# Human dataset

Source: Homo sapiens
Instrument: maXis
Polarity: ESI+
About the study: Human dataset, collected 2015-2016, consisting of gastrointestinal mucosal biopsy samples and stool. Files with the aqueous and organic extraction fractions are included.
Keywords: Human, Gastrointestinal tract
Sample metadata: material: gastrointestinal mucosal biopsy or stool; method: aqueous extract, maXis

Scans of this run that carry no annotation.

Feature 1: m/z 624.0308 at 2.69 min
strong (>30%): 622.028
medium (5-30%): 540.005
weak (<5%): 331.951 351.959 393.971 413.975 415.971 455.987 457.982 475.991 477.987 541.009 558.015 624.031

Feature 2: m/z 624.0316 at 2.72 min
strong (>30%): 622.029
medium (5-30%): 540.005
weak (<5%): 289.943 331.953 351.957 393.970 413.976 415.970 455.984 475.991 477.989 541.007 558.014 624.032

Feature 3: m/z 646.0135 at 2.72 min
strong (>30%): 644.009
medium (5-30%): 337.196 350.917 351.928 367.734 376.823 376.881 391.124 433.237 465.326 480.757 553.314 594.783 622.021

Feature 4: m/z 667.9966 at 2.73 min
strong (>30%): 622.027
medium (5-30%): 136.068 263.115 459.813 471.447 477.987 510.273 512.361 529.838 540.002 540.094 569.454 602.040 623.023

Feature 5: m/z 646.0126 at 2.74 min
strong (>30%): 644.013
medium (5-30%): 275.116 295.173 422.914 455.534 464.069 479.174 492.987 551.036 557.991 582.753 602.021 604.373 626.576

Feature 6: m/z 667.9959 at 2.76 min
strong (>30%): 622.028
medium (5-30%): 153.055 309.947 324.960 455.997 456.431 463.795 476.986 540.000 563.997 623.037 624.056 645.159 657.267

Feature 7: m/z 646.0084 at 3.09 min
strong (>30%): 644.013
medium (5-30%): 101.071 126.060 150.054 202.080 231.105 350.191 431.524 472.121 498.971 515.198 521.510 619.240 631.363

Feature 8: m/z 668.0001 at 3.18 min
strong (>30%): 622.027
medium (5-30%): 314.085 459.237 460.159 465.876 469.737 540.010 553.712 558.017 585.707 602.024 604.770 623.032 626.287

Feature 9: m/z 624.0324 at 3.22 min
strong (>30%): 622.028
medium (5-30%): 477.987 540.004
weak (<5%): 331.951 351.960 353.954 393.969 413.976 415.972 455.986 475.993 541.010 558.016 624.033

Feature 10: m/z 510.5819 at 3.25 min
strong (>30%): 110.071 136.074 173.096 175.118 266.128 287.134 337.166 337.201 395.171 417.246 488.278
medium (5-30%): 169.097 269.123 365.190

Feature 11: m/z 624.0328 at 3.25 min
strong (>30%): 622.029
medium (5-30%): 540.005
weak (<5%): 289.945 331.952 351.959 393.969 413.974 415.973 455.985 475.990 477.989 541.011 558.016 624.031

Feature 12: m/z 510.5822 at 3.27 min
strong (>30%): 110.072 136.074 175.118 181.103 493.251
medium (5-30%): 103.058 129.102 215.141 269.121 270.123 287.132 337.195 417.242 488.281

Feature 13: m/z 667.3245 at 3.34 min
strong (>30%): 622.027
medium (5-30%): 129.101 248.974 302.955 368.116 380.200 464.425 514.982 533.891 540.007 571.732 572.755 623.031 662.287

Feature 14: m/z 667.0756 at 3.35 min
strong (>30%): 129.102 622.022
medium (5-30%): 110.070 173.129 201.125 345.158 386.149 453.188 455.963 479.741 540.013 602.014 623.027 624.274

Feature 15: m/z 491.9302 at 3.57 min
strong (>30%): 129.101 244.165 396.221
medium (5-30%): 130.086 147.112 157.060 175.071 189.088 243.153 245.168 290.100 299.210 301.147 414.236

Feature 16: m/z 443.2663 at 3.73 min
strong (>30%): 129.100 173.131 185.093
medium (5-30%): 110.071 130.084 143.117 186.107 200.141 209.091 212.105 262.141 294.147 312.166 432.248

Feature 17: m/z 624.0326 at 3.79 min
strong (>30%): 622.028
medium (5-30%): 540.005
weak (<5%): 289.942 331.954 351.959 393.971 413.976 415.972 455.986 475.992 477.988 541.007 558.015 624.034

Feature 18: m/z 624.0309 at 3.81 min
strong (>30%): 622.028
medium (5-30%): 477.989 540.005 558.014
weak (<5%): 129.102 331.953 351.959 393.969 413.977 415.973 455.986 475.992 541.011 624.035

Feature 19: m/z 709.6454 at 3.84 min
strong (>30%): 129.101
medium (5-30%): 102.054 106.047 183.149 185.092 187.069 209.090 213.085 226.117 240.132 244.129 313.188 415.162 442.232

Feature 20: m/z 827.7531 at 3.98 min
strong (>30%): 129.102
medium (5-30%): 124.037 157.099 183.147 185.093 203.082 210.093 211.141 216.132 217.077 226.118 240.131 244.127 258.108

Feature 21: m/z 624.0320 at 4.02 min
strong (>30%): 622.029
medium (5-30%): 477.987 540.006
weak (<5%): 125.990 289.942 331.952 393.969 413.976 415.972 455.988 475.994 541.007 558.014 624.033

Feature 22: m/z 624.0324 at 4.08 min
strong (>30%): 622.029
medium (5-30%): 540.005
weak (<5%): 289.941 331.953 351.959 393.969 413.976 415.971 455.987 475.992 477.988 541.007 558.015 624.034

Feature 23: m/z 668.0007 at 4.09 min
strong (>30%): 622.024
medium (5-30%): 143.079 181.056 183.151 198.124 220.962 442.235 460.829 488.283 540.003 598.321 614.810 623.033 647.335

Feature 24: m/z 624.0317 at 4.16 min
strong (>30%): 622.028
medium (5-30%): 477.989 540.006
weak (<5%): 331.954 351.959 393.971 413.976 415.971 455.987 457.987 475.993 541.008 558.015 624.031

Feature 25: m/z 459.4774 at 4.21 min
strong (>30%): 110.070 120.079 166.055 195.086 235.115 236.118 237.122 382.145
medium (5-30%): 130.085 130.103 135.068 136.075 225.096 432.201

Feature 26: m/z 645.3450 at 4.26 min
strong (>30%): 120.082 171.076 217.133 218.131 245.125 316.172 360.205 364.144 538.217 540.774 596.979 603.009 616.039 622.026

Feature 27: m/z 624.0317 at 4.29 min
strong (>30%): 622.028
medium (5-30%): 540.005
weak (<5%): 331.951 393.969 413.973 415.972 455.986 457.984 475.992 477.989 541.008 558.015 624.034

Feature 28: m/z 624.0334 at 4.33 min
strong (>30%): 622.029
medium (5-30%): 477.987 540.005
weak (<5%): 331.953 351.962 393.971 413.978 415.972 455.988 475.992 541.008 558.014 624.032

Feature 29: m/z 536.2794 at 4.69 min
strong (>30%): 120.080 206.099 233.165 251.119 446.259
medium (5-30%): 104.052 129.099 132.078 158.091 181.097 281.112 282.146 349.208 428.245

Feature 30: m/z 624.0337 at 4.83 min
strong (>30%): 622.029
medium (5-30%): 477.987 540.005
weak (<5%): 289.942 331.952 393.971 413.975 415.972 455.987 457.983 475.993 541.009 558.015 624.030

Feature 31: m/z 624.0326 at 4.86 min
strong (>30%): 622.028
medium (5-30%): 477.988 540.005
weak (<5%): 289.944 331.951 351.958 393.969 413.974 415.970 455.986 475.991 541.007 558.014 624.032

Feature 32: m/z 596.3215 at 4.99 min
strong (>30%): 129.103 183.111 185.090 201.122 404.248
medium (5-30%): 139.085 157.098 228.168 229.117 258.136 296.197 329.178 360.163 558.312

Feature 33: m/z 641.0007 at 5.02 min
strong (>30%): 120.079 127.081 129.100 171.078 273.093 280.134 281.975 391.179 415.246 502.966 571.822 582.008 602.022 622.021

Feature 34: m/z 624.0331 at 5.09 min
strong (>30%): 622.028
medium (5-30%): 540.006
weak (<5%): 289.943 331.955 393.971 413.974 415.973 455.988 457.982 475.992 477.987 541.008 558.014 624.033

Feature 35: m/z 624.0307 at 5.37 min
strong (>30%): 622.028
medium (5-30%): 540.006
weak (<5%): 331.954 393.973 413.977 415.970 455.987 475.991 477.989 541.008 558.013 624.032

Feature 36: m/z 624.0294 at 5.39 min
strong (>30%): 622.028
medium (5-30%): 540.004
weak (<5%): 331.954 351.956 393.969 413.976 415.969 455.989 457.981 475.992 477.987 541.006 558.015 624.034

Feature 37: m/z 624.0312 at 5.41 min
strong (>30%): 622.029
medium (5-30%): 477.988 540.005
weak (<5%): 289.941 331.954 351.959 393.969 413.978 415.971 455.984 475.993 541.005 558.015 624.031

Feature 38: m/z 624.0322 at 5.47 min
strong (>30%): 622.029
medium (5-30%): 477.988 540.006
weak (<5%): 331.953 351.961 393.968 413.978 415.973 455.985 457.986 475.993 541.011 558.014 624.034

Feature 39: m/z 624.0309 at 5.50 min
strong (>30%): 622.029
medium (5-30%): 477.990 540.006 558.013
weak (<5%): 289.941 331.954 393.970 413.976 415.975 455.986 457.984 475.993 541.008 624.033

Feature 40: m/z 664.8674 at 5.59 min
strong (>30%): 622.026
medium (5-30%): 120.081 129.101 159.092 215.137 356.196 362.869 477.989 581.894 602.033 604.354 623.028 623.362 624.316

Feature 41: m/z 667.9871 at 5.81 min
strong (>30%): 622.028
medium (5-30%): 159.092 167.093 226.119 475.985 520.518 540.001 558.000 577.003 602.029 623.027 623.367 624.035 641.581

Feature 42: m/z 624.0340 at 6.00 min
strong (>30%): 622.028
medium (5-30%): 540.005
weak (<5%): 331.954 351.959 393.967 413.977 415.968 455.987 475.994 477.989 541.006 558.013 624.034

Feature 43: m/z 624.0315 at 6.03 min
strong (>30%): 622.029
medium (5-30%): 477.988 540.005
weak (<5%): 269.936 290.930 331.952 393.969 413.978 415.973 455.987 475.991 541.007 558.017 624.034

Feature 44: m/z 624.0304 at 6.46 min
strong (>30%): 622.029
medium (5-30%): 540.006
weak (<5%): 331.955 393.971 413.976 415.970 455.985 475.995 477.989 541.008 558.017 624.032

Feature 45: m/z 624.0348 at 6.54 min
strong (>30%): 622.029
medium (5-30%): 540.005 558.017
weak (<5%): 289.941 331.955 351.959 393.971 413.977 415.969 455.987 475.995 477.989 541.008 624.032

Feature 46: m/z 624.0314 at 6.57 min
strong (>30%): 622.029
medium (5-30%): 477.989 540.005
weak (<5%): 269.940 289.943 331.953 393.971 413.977 415.973 455.986 475.993 541.007 558.017 624.033

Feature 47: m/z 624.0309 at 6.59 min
strong (>30%): 622.029
medium (5-30%): 477.988 540.004
weak (<5%): 331.952 351.959 393.969 413.977 415.974 455.985 475.993 541.008 558.014 624.029

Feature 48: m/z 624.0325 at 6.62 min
strong (>30%): 622.029
medium (5-30%): 477.989 540.005
weak (<5%): 289.944 331.953 351.959 393.970 413.976 415.969 455.987 475.993 541.009 558.018 624.033

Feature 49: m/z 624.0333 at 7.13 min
strong (>30%): 622.029
medium (5-30%): 477.988 540.007 558.014
weak (<5%): 289.944 331.954 393.970 413.977 415.972 455.987 457.987 475.995 541.007 624.036

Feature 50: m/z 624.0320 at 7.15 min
strong (>30%): 622.029
medium (5-30%): 477.990 540.005
weak (<5%): 331.956 351.963 393.969 413.974 415.972 455.988 475.993 541.010 558.015 624.029

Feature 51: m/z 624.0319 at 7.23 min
strong (>30%): 622.029
medium (5-30%): 540.006
weak (<5%): 331.955 351.962 393.971 413.977 415.969 455.985 457.983 475.992 477.989 541.008 558.013 624.032

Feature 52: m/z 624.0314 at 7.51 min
strong (>30%): 622.030
medium (5-30%): 477.988 540.006
weak (<5%): 331.955 351.962 373.964 393.970 413.978 415.970 455.985 475.993 541.010 558.015 624.033

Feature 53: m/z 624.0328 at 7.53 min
strong (>30%): 622.029
medium (5-30%): 477.989 540.006
weak (<5%): 269.936 331.951 351.961 393.971 413.977 415.972 455.985 475.993 541.010 558.014 624.033

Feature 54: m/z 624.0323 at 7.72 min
strong (>30%): 622.029
medium (5-30%): 477.989 540.006 558.016
weak (<5%): 289.942 331.951 351.959 353.953 393.968 413.976 415.975 455.985 475.994 624.034

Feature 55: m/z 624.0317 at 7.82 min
strong (>30%): 622.029
medium (5-30%): 477.990 540.006
weak (<5%): 331.953 351.960 393.971 413.974 415.971 455.987 457.981 475.994 541.006 558.015 624.029

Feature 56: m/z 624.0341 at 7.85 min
strong (>30%): 622.029
medium (5-30%): 540.005
weak (<5%): 289.941 331.955 351.959 393.969 413.976 415.973 455.984 475.994 477.989 541.008 558.015 624.031

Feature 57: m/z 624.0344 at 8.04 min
strong (>30%): 622.029
medium (5-30%): 477.989 540.006
weak (<5%): 331.954 351.960 393.969 413.980 415.973 455.986 457.983 475.994 541.009 558.015 624.036

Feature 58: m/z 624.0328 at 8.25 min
strong (>30%): 622.029
medium (5-30%): 477.989 540.005 558.015
weak (<5%): 331.952 351.958 393.970 413.977 415.973 455.988 475.992 478.991 541.006 624.031

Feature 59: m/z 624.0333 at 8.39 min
strong (>30%): 622.029
medium (5-30%): 477.989 540.006 558.012
weak (<5%): 289.943 331.952 351.958 393.970 413.975 415.973 455.987 475.995 541.007 624.031

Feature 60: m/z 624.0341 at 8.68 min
strong (>30%): 622.029
medium (5-30%): 540.005
weak (<5%): 269.938 331.955 393.968 413.975 415.973 455.984 475.991 477.987 478.986 541.010 558.016 624.032
